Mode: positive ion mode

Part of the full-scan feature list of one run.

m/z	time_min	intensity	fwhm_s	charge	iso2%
144.982	14.56	7.9e5	174	-	-
144.982	15.47	9.4e5	54	-	-
144.982	16.14	1.2e6	40	-	-
118.086	16.17	2.0e6	208	-	-
144.982	17.07	1.1e6	71	-	-
144.982	17.51	1.1e6	48	-	-
135.077	17.62	5.7e5	14	-	-
165.087	17.64	2.6e6	43	1	1
128.954	17.72	5.3e5	23	-	-
128.954	17.90	6.6e5	11	-	-
128.914	18.36	7.3e5	10	-	-
128.991	18.41	8.9e5	9	-	-
130.958	18.43	1.8e6	12	-	-
234.927	18.43	5.1e5	31	-	-
128.948	18.46	2.2e6	23	-	-
319.903	18.46	7.5e5	32	-	-
583.810	18.46	5.6e5	16	-	-
769.810	18.48	1.1e6	23	-	-
605.791	18.48	7.2e5	25	-	-
486.838	18.51	1.0e7	28	1	-
208.938	18.51	7.6e6	33	-	-
592.803	18.51	3.7e6	26	1	12
822.793	18.51	2.9e6	22	-	-
968.775	18.51	1.9e6	22	-	-
804.757	18.51	1.6e6	23	1	-
742.756	18.51	1.2e6	25	-	-
696.819	18.51	1.1e6	25	-	-
274.934	18.51	1.1e6	25	-	-
853.792	18.51	9.9e5	19	1	-
685.827	18.51	9.2e5	25	-	-
707.810	18.51	7.5e5	22	1	-
581.837	18.51	7.3e5	20	-	-
541.819	18.51	7.0e5	22	-	-
932.702	18.51	7.0e5	23	-	-
634.819	18.51	5.6e5	28	-	-
128.953	18.53	2.8e8	35	1	1
168.946	18.53	3.9e7	35	1	1
424.864	18.53	1.1e7	28	-	-
552.810	18.53	9.4e6	28	1	4
508.846	18.53	5.7e6	28	1	-
592.828	18.53	4.7e6	26	1	4
314.902	18.53	4.5e6	31	-	-
658.773	18.53	4.0e6	25	-	-
614.809	18.53	4.0e6	26	1	-
738.810	18.53	3.5e6	23	-	-
906.775	18.53	2.7e6	23	1	-
720.773	18.53	2.0e6	28	1	-
764.736	18.53	1.9e6	23	-	-
760.791	18.53	1.9e6	22	-	-
928.757	18.53	1.4e6	23	1	-
698.765	18.53	1.4e6	28	1	-
780.801	18.53	9.6e5	25	-	-
665.819	18.53	8.9e5	25	-	-
758.818	18.53	8.1e5	17	-	-
954.684	18.53	7.9e5	26	-	-
948.764	18.53	7.9e5	16	1	-
950.738	18.53	7.8e5	25	-	-
403.885	18.53	6.8e5	29	-	-
623.827	18.53	6.7e5	20	-	-
917.766	18.53	5.4e5	22	-	-
603.819	18.53	5.2e5	23	-	-
234.917	18.55	9.6e7	35	1	1
274.910	18.55	7.5e7	32	1	-
340.881	18.55	4.1e7	31	-	-
380.874	18.55	2.6e7	31	1	2
446.845	18.55	1.8e7	29	1	3
636.791	18.55	3.9e6	28	1	7
782.773	18.55	1.8e6	26	-	-
844.773	18.55	1.1e6	25	-	-
727.819	18.55	1.1e6	20	1	-
749.800	18.55	6.4e5	25	-	-
910.722	18.55	5.5e5	25	-	-
667.792	18.55	5.3e5	13	-	-
530.828	18.58	4.5e6	28	1	-
698.791	18.58	3.4e6	28	1	9
212.936	18.58	2.7e6	33	-	-
354.894	18.58	1.8e6	31	-	-
826.738	18.58	1.1e6	28	-	-
128.993	18.58	1.0e6	25	-	-
128.916	18.58	8.2e5	7	-	-
875.774	18.58	6.5e5	22	-	-
718.801	18.58	5.4e5	22	-	-
866.760	18.58	4.9e5	22	-	-
976.665	18.58	4.9e5	22	-	-
318.899	18.60	2.1e7	31	-	-
402.882	18.60	1.3e7	31	-	-
296.917	18.60	1.1e7	31	-	-
464.882	18.60	7.9e6	28	1	4
486.864	18.60	7.6e6	28	1	-
570.846	18.60	6.3e6	26	1	5
380.899	18.60	6.2e6	26	-	-
526.883	18.60	5.8e6	28	1	-
654.828	18.60	5.7e6	26	1	4
632.846	18.60	5.3e6	23	1	7
548.865	18.60	5.0e6	26	1	5
716.828	18.60	4.2e6	23	1	5
676.809	18.60	4.0e6	26	1	-
252.928	18.60	3.8e6	33	-	-
800.810	18.60	3.1e6	22	1	-
884.793	18.60	2.6e6	19	1	-
694.846	18.60	2.2e6	22	1	-
610.864	18.60	2.0e6	22	-	-
990.758	18.60	1.4e6	23	1	-
358.892	18.60	1.4e6	26	-	-
358.918	18.60	1.3e6	28	-	-
778.828	18.60	1.2e6	17	-	-
811.802	18.60	1.1e6	19	1	-
864.783	18.60	8.9e5	22	-	-
895.784	18.60	8.0e5	20	-	-
937.776	18.60	7.8e5	17	-	-
612.836	18.60	7.2e5	23	-	-
674.837	18.60	6.3e5	25	1	-
601.847	18.60	6.2e5	23	-	-
442.900	18.60	6.0e5	19	-	-
959.756	18.60	5.6e5	22	1	-
862.810	18.60	4.9e5	17	-	-
128.949	18.63	2.0e6	17	-	-
128.960	18.63	8.2e5	32	-	-
643.837	18.63	8.0e5	23	-	-
842.801	18.63	7.1e5	16	-	-
979.766	18.63	7.0e5	16	-	-
833.784	18.63	5.9e5	25	-	-
425.867	18.63	5.8e5	28	-	-
687.800	18.63	5.0e5	20	-	-
276.914	18.65	1.1e6	32	-	-
128.991	18.65	8.5e5	15	-	-
342.885	18.65	8.1e5	31	-	-
274.894	18.65	6.3e5	29	-	-
791.791	18.65	6.2e5	20	-	-
420.866	18.68	2.5e6	28	-	-
128.957	18.68	1.5e6	28	-	-
341.885	18.68	1.4e6	31	-	-
656.801	18.70	5.4e5	19	-	-
128.949	18.80	1.4e6	12	-	-
144.927	18.87	6.4e5	6	-	-
144.982	18.97	6.7e5	29	-	-
396.848	19.04	5.5e5	12	1	8
250.891	19.07	2.7e6	14	1	7
290.884	19.07	1.7e6	12	1	7
356.855	19.07	8.0e5	12	1	8
334.873	19.09	4.9e5	12	-	-
144.927	19.12	1.3e7	17	1	6
184.920	19.12	1.8e6	15	-	-
162.899	19.12	7.1e5	6	-	-
78.956	19.15	1.5e6	9	-	-
306.858	19.17	7.3e5	12	-	-
266.865	19.20	1.4e6	14	1	15
200.894	19.22	1.2e6	17	1	15
282.839	19.25	1.2e6	19	1	21
160.901	19.27	1.1e7	22	1	15
78.956	19.27	1.5e6	15	-	-
178.873	19.27	1.4e6	8	-	-
94.930	19.30	3.1e6	9	-	-
216.868	19.30	8.5e5	22	-	-
176.875	19.38	8.2e6	22	1	21
94.930	19.38	3.4e6	17	-	-
298.813	19.38	9.4e5	25	1	26
96.928	19.38	5.0e5	25	-	-
128.954	19.71	6.7e5	6	-	-
128.954	19.82	4.8e6	6	-	-
234.918	19.82	6.1e5	9	-	-
250.891	19.82	5.4e5	6	-	-
212.095	19.92	1.4e6	63	1	5
